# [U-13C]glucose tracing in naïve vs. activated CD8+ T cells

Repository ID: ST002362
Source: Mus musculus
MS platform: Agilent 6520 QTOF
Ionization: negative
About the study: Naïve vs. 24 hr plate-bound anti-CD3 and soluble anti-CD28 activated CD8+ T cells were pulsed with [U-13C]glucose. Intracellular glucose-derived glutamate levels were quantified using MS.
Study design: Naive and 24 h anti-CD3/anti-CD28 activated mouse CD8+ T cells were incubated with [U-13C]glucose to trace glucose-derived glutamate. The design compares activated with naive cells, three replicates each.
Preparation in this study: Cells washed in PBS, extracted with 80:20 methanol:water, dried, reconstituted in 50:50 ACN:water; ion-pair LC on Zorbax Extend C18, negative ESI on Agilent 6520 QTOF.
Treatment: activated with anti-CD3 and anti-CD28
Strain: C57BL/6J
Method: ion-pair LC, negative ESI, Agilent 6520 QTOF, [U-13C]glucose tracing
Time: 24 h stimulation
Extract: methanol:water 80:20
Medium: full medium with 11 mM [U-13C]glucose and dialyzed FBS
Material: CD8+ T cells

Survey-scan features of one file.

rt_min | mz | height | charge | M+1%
1.85 | 433.016 | 6.1e3 | 1 | 18
1.85 | 421.013 | 5.9e3 | - | -
1.85 | 347.004 | 5.4e3 | - | -
1.85 | 483.017 | 5.4e3 | - | -
1.85 | 407.010 | 5.2e3 | - | -
1.85 | 289.007 | 5.1e3 | - | -
1.85 | 473.018 | 5.1e3 | - | -
1.85 | 315.012 | 1.7e4 | - | -
1.85 | 242.989 | 1.1e4 | - | -
1.85 | 359.004 | 8.3e3 | - | -
1.85 | 369.006 | 7.8e3 | - | -
1.85 | 275.000 | 7.1e3 | - | -
1.85 | 323.004 | 6.9e3 | - | -
1.85 | 337.002 | 6.8e3 | - | -
1.85 | 423.013 | 6.7e3 | - | -
1.85 | 377.006 | 6.4e3 | - | -
1.85 | 355.004 | 6.4e3 | - | -
1.85 | 387.008 | 6.3e3 | - | -
1.85 | 373.007 | 6.2e3 | - | -
1.85 | 371.010 | 6.2e3 | - | -
1.85 | 383.011 | 6.1e3 | - | -
1.85 | 397.011 | 6.1e3 | - | -
1.85 | 321.010 | 6.1e3 | - | -
1.85 | 409.011 | 6.1e3 | - | -
1.85 | 251.001 | 6.1e3 | - | -
1.85 | 417.011 | 6.0e3 | - | -
1.85 | 299.015 | 5.8e3 | - | -
1.85 | 405.012 | 5.5e3 | - | -
1.85 | 385.007 | 5.5e3 | - | -
1.85 | 353.006 | 5.3e3 | - | -
1.85 | 439.013 | 5.3e3 | - | -
1.85 | 313.008 | 5.2e3 | - | -
1.85 | 262.998 | 5.2e3 | - | -
1.85 | 303.001 | 5.1e3 | - | -
1.85 | 465.019 | 5.0e3 | 1 | 20
1.85 | 411.014 | 4.9e3 | - | -
1.85 | 461.016 | 4.9e3 | - | -
1.85 | 437.013 | 4.8e3 | - | -
1.86 | 115.004 | 3.6e4 | 1 | 14
1.86 | 193.062 | 2.9e4 | - | -
1.86 | 118.017 | 1.3e4 | - | -
1.86 | 309.003 | 1.2e4 | - | -
1.86 | 190.054 | 9.0e3 | - | -
1.86 | 463.027 | 8.4e3 | - | -
1.86 | 341.009 | 7.9e3 | - | -
1.86 | 381.014 | 7.5e3 | - | -
1.86 | 285.003 | 7.0e3 | - | -
1.86 | 367.010 | 7.0e3 | 1 | 12
1.86 | 304.999 | 7.0e3 | - | -
1.86 | 287.001 | 6.9e3 | - | -
1.86 | 267.010 | 6.8e3 | - | -
1.86 | 399.014 | 6.8e3 | - | -
1.86 | 329.006 | 6.8e3 | - | -
1.86 | 335.003 | 6.3e3 | - | -
1.86 | 513.025 | 5.9e3 | 1 | 19
1.86 | 228.998 | 5.8e3 | - | -
1.86 | 331.008 | 5.8e3 | - | -
1.86 | 495.024 | 5.6e3 | - | -
1.86 | 445.017 | 5.6e3 | - | -
1.86 | 257.006 | 5.4e3 | - | -
1.86 | 449.015 | 5.4e3 | 1 | 22
1.86 | 92.034 | 5.3e3 | - | -
1.86 | 71.013 | 5.0e3 | - | -
1.86 | 577.032 | 4.8e3 | - | -
1.86 | 473.293 | 2.4e5 | 1 | 30
1.86 | 293.183 | 1.1e5 | 1 | 15
1.86 | 117.018 | 6.1e4 | - | -
1.86 | 395.267 | 5.8e4 | 1 | 26
1.86 | 381.249 | 5.0e4 | 1 | 22
1.86 | 409.283 | 4.9e4 | 1 | 26
1.86 | 307.199 | 4.2e4 | 1 | 17
1.86 | 337.210 | 3.5e4 | 1 | 17
1.86 | 489.287 | 3.4e4 | 1 | 29
1.86 | 423.296 | 2.5e4 | 1 | 31
1.86 | 459.302 | 2.3e4 | 1 | 33
1.86 | 351.226 | 1.8e4 | - | -
1.86 | 119.024 | 1.8e4 | - | -
1.86 | 321.215 | 1.5e4 | - | -
1.86 | 367.233 | 1.5e4 | 1 | 26
1.86 | 276.998 | 1.3e4 | - | -
1.86 | 437.309 | 1.3e4 | 1 | 29
1.86 | 479.362 | 1.3e4 | 1 | 30
1.86 | 451.329 | 1.2e4 | 1 | 34
1.86 | 307.117 | 1.1e4 | 1 | 16
1.86 | 259.004 | 9.3e3 | - | -
1.86 | 326.998 | 9.0e3 | - | -
1.86 | 454.120 | 8.6e3 | - | -
1.86 | 120.029 | 8.6e3 | - | -
1.86 | 209.006 | 8.5e3 | - | -
1.86 | 411.268 | 8.4e3 | - | -
1.86 | 291.007 | 8.3e3 | - | -
1.86 | 294.995 | 8.3e3 | - | -
1.86 | 431.013 | 6.4e3 | 1 | 19
1.86 | 121.031 | 5.8e3 | - | -
1.86 | 229.001 | 5.3e3 | - | -
1.86 | 389.222 | 5.2e3 | - | -
1.86 | 73.027 | 5.1e3 | - | -
1.86 | 225.002 | 4.9e3 | - | -
1.86 | 265.151 | 1.6e5 | 1 | 13
1.86 | 309.179 | 3.5e4 | 1 | 17
1.86 | 353.212 | 2.4e4 | 1 | 21
1.86 | 226.997 | 2.0e4 | - | -
1.86 | 279.167 | 1.9e4 | 1 | 16
1.86 | 425.273 | 1.1e4 | 1 | 25
1.86 | 439.285 | 6.9e3 | - | -
1.86 | 143.035 | 5.6e3 | - | -
1.87 | 325.190 | 2.4e5 | 1 | 20
1.87 | 339.206 | 1.6e5 | 1 | 21
1.87 | 130.993 | 1.9e4 | - | -
1.87 | 187.008 | 1.6e4 | - | -
1.87 | 270.028 | 7.9e3 | - | -
1.87 | 311.174 | 1.9e5 | 1 | 17
1.87 | 118.992 | 1.4e4 | - | -
1.88 | 297.157 | 4.5e4 | 1 | 18
1.88 | 176.999 | 9.6e3 | - | -
1.88 | 134.963 | 8.2e3 | - | -
1.88 | 103.004 | 5.4e3 | - | -
1.88 | 144.993 | 3.6e4 | - | -
1.89 | 129.019 | 2.0e4 | - | -
1.89 | 283.114 | 1.7e4 | 1 | 16
1.90 | 275.172 | 7.6e3 | - | -
1.94 | 112.986 | 1.0e6 | 1 | 2
1.95 | 226.981 | 2.4e4 | - | -
1.95 | 68.995 | 2.5e5 | - | -
1.95 | 114.993 | 4.8e3 | - | -
2.02 | 115.002 | 1.6e4 | 1 | 7
2.03 | 100.960 | 2.2e4 | - | -
2.04 | 304.080 | 1.0e4 | 1 | 19
2.05 | 139.007 | 1.8e4 | 1 | 4
2.06 | 267.093 | 6.4e3 | - | -
2.07 | 193.063 | 3.4e4 | - | -
2.07 | 269.134 | 1.4e4 | 1 | 16
2.07 | 192.064 | 1.3e4 | - | -
2.07 | 190.053 | 1.0e4 | - | -
2.07 | 92.033 | 5.1e3 | - | -
2.07 | 124.991 | 5.7e3 | - | -
2.09 | 218.105 | 1.1e5 | 1 | 10
2.09 | 254.082 | 8.4e3 | 1 | 15
2.09 | 145.012 | 5.7e3 | - | -
2.09 | 115.003 | 4.5e4 | 1 | 14
2.09 | 117.011 | 2.0e4 | - | -
2.09 | 118.013 | 1.3e4 | - | -
2.09 | 71.013 | 5.8e3 | - | -
2.10 | 281.101 | 5.9e3 | - | -
2.13 | 188.039 | 1.6e4 | 1 | 13
2.14 | 311.172 | 4.9e3 | 1 | 22
2.17 | 332.101 | 6.1e3 | - | -
2.21 | 113.078 | 3.5e4 | - | -
2.22 | 226.984 | 6.5e3 | - | -
2.31 | 281.102 | 7.5e3 | - | -
2.32 | 61.987 | 6.1e3 | - | -
2.69 | 248.975 | 5.5e3 | - | -
2.76 | 117.019 | 9.5e3 | - | -
3.26 | 296.988 | 6.9e3 | - | -
3.41 | 149.995 | 1.4e4 | - | -
3.49 | 194.992 | 7.4e3 | - | -
3.51 | 130.994 | 4.8e3 | - | -
3.57 | 150.027 | 5.2e3 | - | -
3.58 | 148.026 | 6.2e3 | - | -
3.59 | 145.014 | 3.4e4 | 1 | 11
3.59 | 100.933 | 2.1e4 | - | -
3.59 | 101.024 | 1.1e4 | - | -
3.59 | 144.923 | 7.6e3 | - | -
3.72 | 133.051 | 1.3e4 | 1 | 8
3.77 | 332.101 | 6.2e3 | - | -
3.78 | 218.105 | 5.6e4 | 1 | 11
3.78 | 113.078 | 4.0e4 | - | -
3.78 | 226.991 | 1.0e4 | - | -
3.79 | 339.205 | 1.7e4 | 1 | 23
3.81 | 325.189 | 3.5e4 | 1 | 23
3.81 | 311.173 | 3.3e4 | 1 | 21
3.83 | 297.157 | 1.1e4 | 1 | 17
3.85 | 307.116 | 1.1e4 | 1 | 21
3.89 | 454.119 | 8.2e3 | - | -
3.91 | 165.019 | 5.5e3 | - | -
3.93 | 128.035 | 6.1e5 | 1 | 6
3.93 | 257.080 | 3.8e4 | 1 | 12
3.94 | 247.065 | 1.5e4 | - | -
3.94 | 192.069 | 6.6e3 | 1 | 19
3.96 | 100.957 | 6.7e3 | - | -
3.98 | 162.068 | 8.8e3 | - | -
3.98 | 119.035 | 8.5e3 | 1 | 8
3.98 | 269.134 | 4.8e3 | - | -
3.99 | 160.062 | 5.6e3 | - | -
4.02 | 149.036 | 8.0e3 | - | -
4.03 | 147.029 | 3.9e4 | - | -
4.05 | 61.987 | 9.3e3 | - | -
4.06 | 447.141 | 6.0e3 | 1 | 22
4.06 | 233.050 | 1.1e4 | - | -
4.07 | 148.052 | 5.9e3 | - | -
4.07 | 235.056 | 6.4e3 | - | -
4.17 | 371.065 | 7.8e3 | 1 | 24
4.24 | 188.041 | 5.2e3 | 1 | 18
4.24 | 280.043 | 5.0e3 | - | -
4.24 | 277.033 | 1.5e4 | - | -
4.24 | 275.025 | 1.5e4 | - | -
4.24 | 115.003 | 1.2e4 | - | -
4.24 | 276.032 | 7.0e3 | - | -
4.24 | 117.011 | 5.8e3 | - | -
4.24 | 135.021 | 8.4e4 | - | -
